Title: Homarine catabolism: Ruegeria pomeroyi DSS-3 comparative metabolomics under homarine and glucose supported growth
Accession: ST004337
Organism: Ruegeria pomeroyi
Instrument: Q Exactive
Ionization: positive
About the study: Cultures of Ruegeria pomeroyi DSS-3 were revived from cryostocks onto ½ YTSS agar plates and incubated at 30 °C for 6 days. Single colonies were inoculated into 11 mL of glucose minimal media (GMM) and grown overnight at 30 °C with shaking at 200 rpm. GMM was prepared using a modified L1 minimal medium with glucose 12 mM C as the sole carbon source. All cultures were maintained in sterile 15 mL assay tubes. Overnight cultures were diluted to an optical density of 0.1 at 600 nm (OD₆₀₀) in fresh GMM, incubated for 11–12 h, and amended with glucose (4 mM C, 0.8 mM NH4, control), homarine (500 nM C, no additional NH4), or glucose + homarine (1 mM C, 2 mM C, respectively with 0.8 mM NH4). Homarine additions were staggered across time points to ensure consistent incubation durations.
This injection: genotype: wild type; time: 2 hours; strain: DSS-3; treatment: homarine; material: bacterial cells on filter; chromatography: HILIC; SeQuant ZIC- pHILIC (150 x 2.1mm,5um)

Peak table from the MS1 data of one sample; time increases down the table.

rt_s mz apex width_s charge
684 369.0051 6.6e4 13 -
684 176.1395 5.0e4 19 -
684 123.8999 3.6e4 10 -
685 98.0605 4.8e4 11 -
685 317.0837 4.3e4 9 -
685 69.0454 4.2e4 9 -
687 320.0344 6.8e4 10 -
687 118.1229 5.4e4 7 -
687 113.0713 4.2e4 12 -
688 145.9855 7.3e4 40 -
688 225.2074 6.3e4 99 -
688 132.0567 4.8e4 5 -
689 131.0471 1.6e5 16 -
689 177.0618 8.5e4 11 -
689 85.0419 8.3e4 9 -
689 105.0450 7.0e4 15 -
689 112.0509 4.8e4 40 -
690 199.0438 1.7e5 10 -
690 480.1135 1.2e5 22 -
690 73.0403 9.7e4 13 -
690 140.0820 5.5e4 17 -
690 79.0423 4.4e4 15 -
691 359.1479 1.4e5 15 -
691 352.9089 7.6e4 14 -
691 102.0918 7.1e4 13 -
691 268.0603 6.8e4 26 -
691 147.9645 6.3e4 11 -
691 60.0674 3.9e4 14 -
692 125.0711 2.2e5 12 -
692 333.0603 1.2e5 25 -
692 226.7748 8.7e4 14 -
693 132.0542 2.2e5 18 -
693 172.0604 1.7e5 11 -
693 82.0658 1.0e5 16 -
693 152.0473 8.2e4 24 -
693 304.0149 1.7e5 14 -
693 147.5935 1.3e5 11 -
693 123.0555 1.0e5 29 -
693 502.0953 7.2e4 18 -
693 112.0622 6.1e4 9 -
694 325.9969 1.7e5 17 -
694 148.0935 1.5e5 15 -
694 391.2839 1.3e5 23 -
694 148.5293 1.2e5 11 -
694 141.0005 9.9e4 30 -
694 107.0607 9.9e4 19 -
694 138.0914 9.7e4 124 -
694 296.1170 6.7e4 18 -
694 313.1433 6.5e4 25 -
694 123.9454 4.2e4 18 -
695 148.1553 1.2e5 12 -
695 75.1005 8.0e4 38 -
695 147.9669 7.3e4 11 -
695 320.0345 6.8e4 10 -
695 132.0567 6.3e4 7 -
696 86.0492 7.1e4 15 -
696 190.0500 5.9e4 354 -
696 245.1134 5.1e4 9 -
697 298.0525 1.9e5 18 -
697 186.0164 1.1e5 23 -
698 317.0955 2.0e5 22 -
698 361.0593 2.0e5 28 -
698 248.0198 1.1e5 21 -
698 100.1126 1.1e5 135 -
698 108.0812 6.7e4 43 -
698 97.0401 6.4e4 28 -
698 123.0919 6.2e4 133 -
698 169.0584 5.1e4 14 -
699 207.9983 9.7e4 29 -
699 225.2074 6.1e4 169 -
699 63.0642 3.5e4 22 -
700 241.0795 7.6e4 6 -
700 250.0510 7.3e4 41 -
700 383.0411 7.1e4 11 -
700 214.0062 6.4e4 15 -
700 175.1078 5.8e4 9 -
700 233.0509 4.6e4 10 -
700 97.0764 4.5e4 12 -
700 125.1075 4.2e4 8 -
700 93.0408 3.5e4 19 -
700 290.2687 3.3e4 11 -
700 141.0470 3.3e4 26 -
700 375.0374 3.0e4 8 -
701 502.2172 1.1e5 15 -
701 229.1991 4.4e4 16 -
701 230.2480 2.3e4 15 -
702 146.0926 1.7e5 14 -
702 286.2487 1.7e4 7 -
703 546.1811 8.5e4 14 -
703 515.0445 2.0e4 5 -
703 95.0190 1.9e4 10 -
703 66.0346 1.8e4 228 -
703 140.0568 1.7e4 25 -
703 141.1388 1.6e4 7 -
704 175.1231 4.0e4 15 -
704 126.0915 2.0e4 11 -
705 137.1155 3.0e4 38 -
705 540.1638 2.6e4 11 -
705 107.0707 2.2e4 31 -
705 208.1698 1.7e4 105 -
706 241.1547 3.9e4 149 -
706 501.2139 2.3e4 11 -
706 306.0752 1.9e4 16 -
706 435.1042 1.6e4 17 -
707 367.9914 6.6e4 13 -
707 344.0140 3.5e4 12 -
707 360.1500 2.3e4 31 -
707 165.0676 2.0e4 11 -
707 142.1228 1.8e4 218 -
708 72.0451 3.1e4 10 -
708 568.1622 1.9e4 6 -
708 120.0035 1.7e4 11 -
708 120.0559 1.7e4 20 -
708 115.0869 2.2e5 4 -
708 60.0582 2.1e5 57 -
708 148.0794 1.9e5 4 -
708 131.0816 1.7e5 4 -
708 91.0508 1.7e5 4 -
708 100.0874 1.6e5 4 -
708 99.0558 1.6e5 4 -
708 113.0713 1.6e5 4 -
708 126.0664 1.6e5 4 -
708 111.0920 1.5e5 4 -
708 145.0972 1.5e5 4 -
708 124.0871 1.5e5 4 -
708 114.0665 1.5e5 4 -
708 127.0868 1.3e5 4 -
708 129.0660 1.3e5 4 -
708 84.0563 1.1e5 4 -
708 122.0716 1.1e5 4 -
708 100.0510 1.1e5 5 -
708 90.0919 1.1e5 183 -
708 110.0716 1.1e5 4 -
708 88.0511 8.4e4 4 -
708 143.0816 8.2e4 6 -
708 125.0824 8.1e4 4 -
708 132.0769 8.0e4 4 -
708 112.0509 7.1e4 19 -
708 89.0351 7.1e4 4 -
708 137.0823 7.0e4 5 -
708 136.0871 6.9e4 7 -
708 113.1077 6.1e4 4 -
708 138.0663 5.7e4 4 -
708 92.0712 5.6e4 4 -
708 162.0761 5.4e4 14 -
708 113.0461 5.2e4 21 -
708 133.0620 4.8e4 8 -
708 181.0115 4.7e4 7 -
708 127.0617 4.6e4 4 -
708 151.0972 4.6e4 7 -
708 153.0772 4.4e4 5 -
708 152.0817 4.3e4 5 -
708 105.0671 4.2e4 9 -
708 108.0567 4.2e4 5 -
708 127.0504 4.0e4 6 -
708 153.0907 3.9e4 8 -
708 115.0501 3.7e4 10 -
708 109.0764 3.6e4 7 -
708 96.0561 3.6e4 5 -
708 195.1229 3.5e4 4 -
708 150.1027 3.4e4 7 -
708 157.0972 3.3e4 7 -
708 111.0668 3.0e4 18 -
708 124.1003 2.8e4 3 -
708 120.0908 2.3e4 45 -
708 103.9561 2.2e4 17 -
708 94.0456 2.1e4 9 -
708 270.1183 2.1e4 10 -
708 171.0844 1.9e4 79 -
708 722.1475 1.9e4 10 -
708 198.1236 1.7e4 15 -
708 373.1951 1.6e4 10 -
709 157.1700 1.8e4 41 -
709 171.1380 1.8e4 120 -
710 337.1532 1.1e5 13 -
710 151.0697 9.0e4 13 -
710 392.1163 6.9e4 18 -
710 355.1639 5.9e4 12 -
710 363.0358 5.8e4 11 -
710 744.1296 3.7e4 13 -
710 154.0167 3.2e4 11 -
710 389.9732 3.0e4 11 -
710 700.1659 2.4e4 7 -
710 302.0197 2.3e4 14 -
710 160.0970 1.7e4 5 -
710 152.1008 1.6e4 10 -
712 588.2339 1.1e5 13 -
712 102.0456 8.1e4 13 -
712 375.1392 6.6e4 14 -
712 430.1958 6.3e4 11 -
712 374.1945 4.8e4 12 -
712 169.0803 4.7e4 12 -
712 128.0708 1.9e4 22 -
712 154.0863 1.9e4 32 -
712 400.2219 1.6e4 6 -
712 731.3027 1.0e5 10 -
712 133.0590 8.7e4 10 -
712 87.0447 5.6e4 11 -
712 140.0374 4.0e4 57 -
712 301.1321 3.3e4 13 -
712 170.0452 3.2e4 7 -
712 434.1375 1.9e4 13 -
712 198.1280 1.8e4 37 -
712 319.1424 1.7e4 12 -
712 111.0395 1.7e4 68 -
713 114.0553 1.4e5 12 -
713 89.0424 7.0e4 13 -
713 532.1653 4.3e4 13 -
713 564.1940 3.9e4 6 -
713 288.0145 3.0e4 9 -
713 730.2983 2.9e4 12 -
713 280.1027 2.6e4 14 -
713 204.1175 2.5e4 13 -
713 234.1854 2.0e4 19 -
713 336.1500 1.8e4 13 -
713 139.0503 1.8e4 93 -
713 587.2298 1.7e4 12 -
714 226.0113 1.5e5 10 -
714 142.0500 1.4e5 10 -
714 96.0449 3.9e4 60 -
714 455.1231 3.8e4 13 -
714 586.1755 3.8e4 11 -
714 395.1177 3.7e4 14 -
714 147.9838 2.1e4 59 -
714 370.1836 1.9e4 11 -
714 134.0966 1.6e4 38 -
715 488.2016 8.1e4 11 -
715 399.1277 5.2e4 14 -
715 186.1069 3.9e4 14 -
715 178.0711 3.7e4 12 -
715 205.0085 2.1e4 12 -
715 161.0186 2.1e4 14 -
715 67.0424 2.0e4 24 -
715 263.1237 1.7e4 13 -
716 183.0265 8.8e4 9 -
716 216.0959 1.8e4 16 -
716 339.2643 1.8e4 62 -
716 186.0761 1.7e4 9 -
717 232.0193 4.9e4 11 -
717 161.1286 3.8e4 49 -
717 199.0004 2.6e4 7 -
717 143.1544 2.2e4 98 -
717 324.0455 1.8e4 11 -
717 167.1543 1.7e4 16 -
718 116.0345 3.5e4 15 -
718 234.0972 2.4e4 12 -
718 138.0551 2.3e4 15 -
719 88.0399 1.3e5 18 -
719 261.1210 8.1e4 66 -
719 212.0222 7.9e4 13 -
719 74.0244 5.3e4 13 -
719 204.0868 3.8e4 12 -
719 157.0609 2.0e4 13 -
719 94.0456 1.7e4 4 -
720 199.9908 3.3e4 13 -
720 193.9828 2.9e4 13 -
720 156.0267 1.7e4 11 -
721 178.0087 2.2e5 16 -
721 333.0282 2.0e4 10 -
721 259.0926 1.8e4 18 -
721 360.3236 1.6e4 74 -
722 164.0554 4.6e4 13 -
723 170.0424 2.1e4 12 -
723 93.0453 2.0e4 36 -
724 198.0374 1.3e5 12 -
724 365.1055 9.6e4 65 -
724 335.0639 8.5e4 19 1
724 198.1489 2.9e4 214 -
724 391.9606 2.5e4 61 -
724 552.8707 2.4e4 34 -
724 176.0554 2.0e4 12 -
724 160.0799 2.0e4 14 -
725 250.1779 2.9e4 123 -
725 258.1087 2.6e4 17 -
725 220.0193 1.8e4 9 -
726 375.0376 1.9e4 30 -
726 413.0410 1.6e4 17 -
727 198.0850 1.6e5 12 1
727 320.0830 7.2e4 11 -
727 316.1884 6.5e4 125 -
727 314.0749 4.1e4 11 -
727 352.9091 3.5e4 30 -
727 241.0311 3.2e4 15 -
727 306.1295 2.5e4 12 -
727 140.0107 2.4e4 22 -
727 195.0030 2.4e4 12 -
728 130.0864 5.2e4 15 -
728 354.0965 3.5e4 13 -
728 227.0639 3.1e4 11 -
728 342.0649 2.8e4 12 -
728 303.1186 2.1e4 11 -
728 216.9849 1.9e4 14 -
728 250.9984 1.6e4 11 -
729 478.8651 3.2e4 21 -
729 173.0212 3.2e4 12 -
729 396.9162 3.0e4 46 -
729 272.9804 2.6e4 15 -
729 376.0781 2.0e4 9 -
729 235.0806 1.9e4 67 -
730 98.9847 3.5e4 15 -
730 278.1239 2.3e4 13 -
731 274.9317 1.9e4 39 -
732 86.0607 1.3e5 112 -
732 474.8937 3.3e4 39 -
732 294.9622 1.8e4 12 -
732 185.1280 1.7e4 78 -
733 72.0815 9.8e4 28 -
733 70.0659 6.3e4 68 -
733 122.0270 2.6e4 36 -
734 276.1668 7.5e4 15 -
734 189.0050 6.5e4 11 -
734 112.0621 4.9e4 15 -
734 236.0720 3.5e4 127 -
734 182.9970 2.6e4 10 -
734 248.1606 2.6e4 15 -
734 311.0566 2.6e4 7 -
734 208.0496 1.9e4 8 -
734 86.0970 1.8e4 22 -
734 291.1550 1.7e4 17 -
735 98.0605 1.1e5 13 -
735 162.9978 4.4e4 9 -
735 243.0591 4.1e4 10 -
735 120.0559 1.6e4 24 -
736 116.0709 1.3e5 14 -
736 265.0411 1.6e4 12 -
737 88.0763 1.3e5 106 -
737 258.0211 2.3e4 14 -
738 218.1498 2.0e4 17 -
738 236.0391 1.6e4 8 -
739 127.0253 8.3e4 11 -
739 191.9936 3.1e4 10 -
739 246.1562 2.9e4 20 -
740 216.9946 1.8e5 11 -
740 195.0127 7.4e4 12 -
740 293.0304 1.6e4 9 -
740 175.0265 1.6e4 9 -
741 170.0119 1.4e5 11 -
741 213.9757 8.2e4 12 -
741 124.0065 3.6e4 10 -
741 232.9684 3.3e4 12 -
741 190.0572 3.3e4 11 -
741 172.0244 2.3e4 11 -
741 238.9766 2.1e4 11 -
741 214.0581 1.9e4 22 -
741 469.9382 1.6e4 60 -
742 257.0744 3.4e4 14 -
742 384.9977 2.0e4 7 -
742 268.9702 1.7e4 12 -
743 206.9667 4.6e4 10 -
743 232.0193 2.5e4 12 -
743 358.9962 2.3e4 8 -
744 235.0926 1.1e5 13 1
745 212.9747 4.8e4 10 -
745 267.0289 1.7e4 11 -
748 277.1395 6.8e4 12 -
749 277.0980 2.2e4 84 -
751 299.1214 2.3e4 11 -
752 416.8471 2.3e4 17 -
753 91.0548 2.9e4 544 -
753 294.9724 2.6e4 31 -
754 356.8805 6.1e4 87 -
754 205.0820 4.8e4 15 -
755 227.0639 2.9e4 14 -
755 263.1240 2.4e4 16 -
758 435.1044 2.3e4 18 -
758 401.1403 1.6e4 15 -
759 371.1870 7.3e4 13 -
759 477.1041 2.7e4 13 -
759 193.0949 2.2e4 72 -
759 433.1031 1.9e4 14 -
759 148.1121 1.7e4 161 -
760 379.1501 4.9e4 13 -
760 483.1105 3.0e4 17 -
760 378.1496 1.6e4 14 -
760 460.1248 1.6e4 13 -
761 102.0667 1.9e5 4 -
761 117.0662 1.8e5 4 -
761 111.0921 1.8e5 4 -
761 117.1026 1.7e5 6 -
761 126.1029 1.6e5 5 -
761 115.0870 1.4e5 5 -
761 176.1395 1.3e5 4 -
761 100.0875 1.2e5 4 -
761 106.0867 1.2e5 86 -
761 76.0764 1.1e5 4 -
761 113.0713 1.1e5 4 -
761 112.0873 1.1e5 4 -
761 124.0872 8.8e4 4 -
761 127.0868 8.7e4 4 -
761 140.0819 8.6e4 4 -
761 99.0922 8.3e4 6 -
761 129.1024 8.1e4 6 -
761 131.0817 7.4e4 7 -
761 126.0665 7.0e4 4 -
761 145.0973 6.7e4 4 -
761 100.0510 6.6e4 4 -
761 114.0666 6.5e4 4 -
761 138.0914 6.4e4 14 -
761 128.0820 6.2e4 6 -
761 146.0925 5.8e4 7 -
